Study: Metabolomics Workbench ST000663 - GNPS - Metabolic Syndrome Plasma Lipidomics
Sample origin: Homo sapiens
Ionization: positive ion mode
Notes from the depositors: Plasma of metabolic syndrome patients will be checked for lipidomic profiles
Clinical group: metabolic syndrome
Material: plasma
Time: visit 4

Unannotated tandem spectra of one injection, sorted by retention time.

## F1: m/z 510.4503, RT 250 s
mz,intensity
57.0727,1
85.0285,9
88.1084,1
88.1146,2
119.0271,7
143.1018,3
144.1039,1
149.0193,2
184.0705,9
257.9577,3
279.1895,1
510.4514,100

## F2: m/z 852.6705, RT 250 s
mz,intensity
166.0838,2
391.2884,2
413.2648,3
414.2726,3
427.3584,7
444.3825,52
462.3938,100
852.6789,12

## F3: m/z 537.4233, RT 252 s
mz,intensity
59.0622,21
207.0289,3
266.9929,2
281.0485,9
282.0582,8
327.9669,3
337.2071,15
355.2121,2
372.9404,7
375.2947,5
415.1393,4
416.0248,4
416.0442,3
417.1556,13
417.2829,5
429.3650,5
433.0858,4
435.1845,4
445.3812,6
477.2018,2
477.3222,61
479.3754,3
495.3361,12
495.3605,2
504.0940,3
504.1194,3
520.1381,8
537.4230,100

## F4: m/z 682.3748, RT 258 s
mz,intensity
111.0419,2
119.0866,21
133.0641,20
235.1467,9
237.1648,25
261.1114,4
279.1220,6
307.1208,16
395.1954,2
397.1955,4
411.1787,17
413.1956,4
429.1932,3
441.1885,11
531.2700,18
545.2446,17
640.3282,7
665.3419,100
682.3720,16

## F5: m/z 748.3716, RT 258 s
mz,intensity
149.0252,1
164.1104,2
219.1741,41
220.1773,41
221.1823,16
222.1788,2
294.0848,2
341.0932,9
341.1040,2
353.1841,3
378.1730,2
429.3754,2
444.3809,2
478.2296,1
542.2007,18
619.3412,4
688.3055,4
731.4755,8
746.1511,3
748.3712,100

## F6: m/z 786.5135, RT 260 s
mz,intensity
59.0629,9
184.0710,9
379.2231,3
396.2985,2
724.4009,2
786.5148,100

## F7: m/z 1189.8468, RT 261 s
mz,intensity
166.0883,2
391.2880,27
392.2836,10
408.3120,3
444.3816,40
462.3953,100
798.5688,2
798.5974,2
799.5823,3
1189.8390,64

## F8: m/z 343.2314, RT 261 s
mz,intensity
59.0621,5
162.9436,21
162.9515,5
163.0761,29
240.2308,59
241.0047,12
241.1625,12
265.0815,3
282.9845,10
298.9586,10
325.2292,12
326.3378,100
334.2293,42

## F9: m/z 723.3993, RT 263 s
mz,intensity
59.0529,2
59.0621,7
99.0777,1
115.1166,3
133.0741,2
173.1575,3
221.1432,2
233.1731,2
251.1785,1
347.2836,2
464.3368,2
598.4604,1
663.3867,6
714.5445,2
723.3998,100

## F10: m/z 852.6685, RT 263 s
mz,intensity
165.0907,2
166.0883,3
184.0747,4
203.1059,3
427.3660,4
444.3834,73
462.3924,100
852.6626,25

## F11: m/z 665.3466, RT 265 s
mz,intensity
59.0522,4
91.0582,3
117.0634,2
117.0894,2
119.0861,38
133.0641,30
173.1537,3
207.1193,3
222.1435,2
235.1442,6
237.1634,54
251.1440,2
279.1223,17
307.1103,4
369.2247,7
411.1701,3
411.1854,10
411.2079,5
413.2625,5
429.1876,11
456.8756,5
472.9730,5
531.2599,21
545.2764,5
561.2207,7
603.4207,4
605.3082,7
665.3488,100

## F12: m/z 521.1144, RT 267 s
mz,intensity
102.1346,9
184.0780,16
207.0340,25
223.0614,100
225.0393,22
234.8885,4
281.0477,62
299.0622,45
312.9922,15
326.9699,16
330.9349,16
352.9308,11
356.9761,22
372.9544,22
372.9966,6
374.9757,7
398.8594,12
398.9088,6
442.8661,18

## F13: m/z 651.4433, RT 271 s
mz,intensity
119.0891,5
130.0261,12
184.0479,6
184.0721,32
198.0868,100
198.1182,8
219.1725,80
220.0798,10
235.1563,3
261.1077,10
360.2025,6
416.2523,93
416.2766,32
478.0260,7
478.0522,10
620.1843,3
634.4034,9
634.4453,6

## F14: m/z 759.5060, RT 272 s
mz,intensity
177.1278,13
184.0731,21
185.0787,5
219.1759,91
341.0214,5
430.0876,4
504.0990,3
655.3932,14
699.4002,4
742.4639,6
742.4871,9
759.5023,100

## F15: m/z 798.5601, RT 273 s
mz,intensity
113.1332,2
149.0236,19
167.0341,7
184.0729,27
261.1508,3
279.1596,8
391.2841,84
408.3094,3
780.5519,100
798.5588,86

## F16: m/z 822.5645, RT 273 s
mz,intensity
184.0723,21
219.1755,2
350.1739,4
569.3410,3
787.5076,13
804.5508,76
805.5095,2
822.5571,100

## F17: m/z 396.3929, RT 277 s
mz,intensity
55.0559,7
57.0747,3
59.0635,23
71.0889,6
101.0602,14
113.1359,18
119.0724,6
149.0231,100
187.9179,6
239.1439,7
247.9769,5
249.0764,18
261.1493,13
295.1986,8
361.1979,4
379.2166,68
379.3018,9
379.3595,4

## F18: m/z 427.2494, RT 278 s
mz,intensity
81.0726,18
164.9879,39
164.9961,26
178.9991,96
180.9864,83
194.9906,100
219.0213,15

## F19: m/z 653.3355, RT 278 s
mz,intensity
147.0838,19
323.1735,9
383.1955,51
391.1027,31
391.1153,21
447.1579,100
487.0130,12
556.4441,37

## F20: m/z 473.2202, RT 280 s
mz,intensity
147.0202,15
147.1174,5
159.0199,2
165.0312,5
210.9914,4
229.0024,5
305.0337,6
335.1783,3
361.0962,12
417.1587,100
473.2208,35

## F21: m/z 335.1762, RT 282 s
mz,intensity
57.0689,7
98.9742,3
143.0805,1
149.0252,13
157.1008,4
159.0777,8
193.0405,3
201.1617,3
205.0456,3
205.0850,2
213.1657,3
215.1401,12
223.0479,5
229.1637,2
243.1786,31
256.9653,23
269.1932,3
271.2065,31
272.7150,4
279.1074,30
283.1420,12
305.1617,6
335.1784,100

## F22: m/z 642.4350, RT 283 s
mz,intensity
119.0852,3
223.0552,4
224.0545,3
271.2006,8
279.1190,7
335.1761,6
337.1808,2
397.0635,5
433.1461,4
453.1223,15
456.1166,3
457.1334,2
491.3424,2
509.1871,32
511.1837,4
511.2120,2
512.1951,13
513.1973,16
565.2504,3
568.2628,6
569.2540,18
621.3113,21
624.3168,14
625.3212,100
625.3729,3
625.4067,18
642.4318,4

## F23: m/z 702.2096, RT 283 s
mz,intensity
184.0754,10
223.0608,21
266.9979,13
281.0436,10
281.0550,24
285.0049,6
299.0555,8
341.0154,36
341.0347,27
355.0497,6
355.0699,100
371.1004,64
371.1282,9
429.0799,52
445.1174,50
445.1377,16
643.2831,41
644.2659,4
644.3052,80
667.1777,21
685.2115,9
702.2160,80

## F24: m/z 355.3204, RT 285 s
mz,intensity
57.0753,5
71.0901,3
83.0895,11
95.0821,3
97.0985,17
135.1244,59
267.2686,6
267.2837,11
321.3109,31
337.3093,100
338.3384,93

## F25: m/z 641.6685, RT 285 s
mz,intensity
455.1255,4
456.1297,3
510.1859,3
511.1894,11
512.1928,17
567.2516,6
568.2548,16
623.3162,3
624.3174,100

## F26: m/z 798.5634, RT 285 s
mz,intensity
184.0729,27
391.2809,2
621.3132,4
638.3401,3
780.5483,65
798.5609,100

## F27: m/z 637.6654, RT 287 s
mz,intensity
223.0547,5
271.2042,4
279.1157,5
335.1757,8
397.0611,2
453.1245,9
509.1847,31
565.2468,25
621.3099,100

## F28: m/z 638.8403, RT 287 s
mz,intensity
159.0808,2
205.0418,3
213.1641,2
215.1436,7
223.0523,19
241.0629,3
241.1955,3
243.1748,3
271.2065,16
279.1149,21
297.1258,4
335.1779,23
397.0608,8
433.1534,5
453.1226,32
509.1841,88
565.2469,61
619.3145,4
621.3083,100
622.3298,8
622.9409,5

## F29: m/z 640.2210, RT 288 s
mz,intensity
223.0518,5
224.0561,3
271.2061,2
272.2095,3
279.1148,4
280.1179,4
335.1779,3
336.1804,5
337.1836,2
453.1212,4
454.1261,8
455.1275,6
509.1838,7
510.1891,24
511.1913,24
566.2509,14
567.2543,20
622.3135,44
623.3167,100

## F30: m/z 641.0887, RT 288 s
mz,intensity
223.0516,3
224.0543,3
279.1156,3
280.1187,2
281.1211,2
336.1827,2
337.1861,2
454.1261,4
455.1270,6
509.1845,2
510.1897,13
511.1873,26
512.1974,3
566.2510,4
567.2539,16
568.2604,3
623.3177,100
624.3173,25

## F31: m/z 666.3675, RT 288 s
mz,intensity
271.2059,2
335.1777,2
433.1534,2
453.1217,3
509.1877,11
565.2438,9
621.3062,88
666.3654,100

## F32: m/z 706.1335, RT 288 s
mz,intensity
75.0535,17
184.0720,14
207.0402,11
223.0648,12
283.0485,24
286.0108,18
300.0823,14
342.0200,66
343.0224,19
344.0276,39
345.0087,29
355.0716,50
356.0630,22
357.0667,100
358.0628,39
373.1033,48
374.0959,30
375.0911,64
430.0940,33
431.0865,16
432.0816,33
433.0859,66
447.1158,11
447.1329,17
523.1342,18
671.1412,20
671.1778,20
675.9020,68

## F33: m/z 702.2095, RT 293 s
mz,intensity
73.0478,2
149.0435,3
184.0731,3
207.0329,3
223.0640,17
225.0487,2
266.9966,9
268.9793,2
281.0509,19
285.0124,2
297.0849,9
299.0610,4
315.0912,4
341.0170,27
355.0699,78
359.0272,6
371.1027,67
415.0328,2
429.0871,44
445.1189,42
463.1277,2
503.1097,3
519.1382,4
644.2964,2
651.1531,3
667.1725,14
685.1730,3
702.2106,100

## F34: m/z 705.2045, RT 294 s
mz,intensity
223.0613,11
267.0024,6
268.9925,10
281.0551,8
283.0492,7
298.0838,6
300.0868,8
342.0182,10
343.0139,10
355.0699,14
356.0744,25
357.0732,23
358.0779,17
361.0249,6
371.0991,12
372.1045,28
373.1050,20
374.1052,15
429.0876,8
430.0895,13
431.0819,15
432.0836,23
446.1163,12
447.1072,11
447.1266,11
448.1165,27
670.1633,6
705.2147,100

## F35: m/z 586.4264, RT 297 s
mz,intensity
98.0348,1
137.0941,1
158.0677,20
165.0906,27
195.0335,3
196.0385,1
413.2638,2
429.3692,6
569.4274,4
586.4331,100

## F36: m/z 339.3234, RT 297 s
mz,intensity
57.0721,17
67.0571,8
71.0876,7
81.0713,6
83.0884,6
85.1000,7
95.0866,14
98.9757,51
109.1027,7
109.1089,5
114.9621,8
123.1160,8
125.1343,6
158.9962,100
159.0318,13
172.9442,10
177.0052,19
219.0168,44
219.0552,19
233.1499,5
237.0268,8
256.9647,20
260.9588,6
267.2720,43
274.9785,8
279.0419,8
322.1256,7
322.2802,5

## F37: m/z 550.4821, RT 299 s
mz,intensity
88.1133,100
165.0888,4
204.9813,5
205.9877,2
292.1412,3
295.0892,8
317.1059,9
318.1035,10
335.1157,4
336.1174,6
377.1255,4
429.3582,8
429.9360,7
487.3702,3
489.2568,5
490.2637,21
507.3780,3
508.2672,6
514.2263,3
550.4803,97

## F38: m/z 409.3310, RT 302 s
mz,intensity
57.0727,4
71.0888,4
113.1338,5
149.0239,100
150.0269,50
165.0902,5
167.0345,17
168.0359,4
168.0420,4
177.0913,5
179.1139,2
279.1616,4
280.1543,6
280.1684,7
391.2882,2
392.2856,58
392.3330,2
409.3315,19

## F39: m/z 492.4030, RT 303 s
mz,intensity
60.0844,3
102.1282,100
251.0477,18
269.1584,6
307.1101,25
363.1713,56
383.0283,3
419.2333,37
475.2956,67
492.4027,47

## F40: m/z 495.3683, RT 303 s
mz,intensity
125.0598,13
153.0548,22
157.0497,5
169.0478,5
321.2391,3
363.3270,4
374.9339,3
381.3403,5
413.2669,10
419.2468,2
419.3499,100
424.3511,2
495.3650,73

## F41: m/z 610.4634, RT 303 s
mz,intensity
138.0690,2
165.0890,28
184.0726,7
220.1411,3
221.0865,7
266.9966,3
281.0479,8
354.3737,4
355.0686,36
371.0978,4
431.3906,65
490.2496,5
595.4553,5
610.4622,100

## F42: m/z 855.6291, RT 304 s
mz,intensity
184.0736,17
185.0710,2
185.0797,3
304.0188,3
393.2905,4
484.3427,1
638.4465,8
681.5296,7
692.3848,8
692.4178,2
697.5168,6
698.5292,2
736.4362,2
793.4754,4
795.4943,46
797.5377,4
797.5630,5
837.6553,2
838.5807,3
855.6311,100

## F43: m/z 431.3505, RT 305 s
mz,intensity
88.1100,2
165.0986,20
166.0920,13
167.0683,53
167.0978,3
179.0654,6
193.0791,9
413.3470,9
431.3489,100

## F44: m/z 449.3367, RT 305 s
mz,intensity
59.0628,100
59.0879,4
166.0950,11
431.4028,22
449.3402,94

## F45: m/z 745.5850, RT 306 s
mz,intensity
59.0618,3
149.0237,5
184.0729,39
354.3639,7
355.4038,3
391.2886,12
392.2887,6
462.3943,5
463.3319,16
474.4779,2
514.4590,33
694.5103,2
697.5468,4
714.4984,7
715.4834,7
728.4904,7
745.5787,100

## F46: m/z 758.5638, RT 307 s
mz,intensity
165.0888,1
184.0742,13
515.4609,6
638.4598,4
639.4507,9
697.5217,2
698.5278,53
699.4582,1
706.5161,2
758.5572,100

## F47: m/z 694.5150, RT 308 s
mz,intensity
86.0970,1
184.0727,1
236.2339,1
252.2328,1
280.2606,4
346.0169,1
419.2490,1
448.7853,3
474.4666,13
492.4529,1
492.4796,14
579.5309,11
610.3868,2
628.3964,1
654.4107,5
654.4367,1
664.9789,11
692.2714,6
694.5176,100

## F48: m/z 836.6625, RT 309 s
mz,intensity
165.0904,80
184.0723,3
205.1204,3
236.2367,2
237.2372,2
238.2451,2
428.3865,6
429.3727,100
446.3964,28
492.4767,5
493.4828,9
494.4873,9
503.2932,3
504.2961,2
774.4476,3
774.5272,3
776.4893,32
776.5396,5
778.5341,7
818.5905,33

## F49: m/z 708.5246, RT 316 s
mz,intensity
86.1016,7
88.1123,3
184.0761,10
501.5041,8
518.4881,17
524.4869,36
524.5117,6
525.4927,29
525.5093,59
648.4816,23
648.5059,14
649.4661,35
649.4980,100
708.5207,84

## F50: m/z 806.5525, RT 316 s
mz,intensity
184.0724,25
222.0863,4
282.1112,2
341.1267,1
354.1318,4
477.3197,1
478.3763,1
537.3494,9
541.4705,1
550.3596,3
578.3539,3
606.4003,8
621.4431,3
621.4999,2
621.5399,4
650.4247,1
650.4457,7
661.4600,13
662.4669,3
665.4660,2
666.4202,4
666.4330,2
724.5331,10
724.5698,2
745.5175,3
803.9360,3
806.5489,100

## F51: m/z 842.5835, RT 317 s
mz,intensity
184.0729,15
702.5321,1
702.5731,4
702.6144,2
754.5057,3
755.5355,1
780.5273,1
806.5803,2
808.5653,2
808.5903,5
824.5414,2
824.5761,15
824.6090,5
842.5843,100
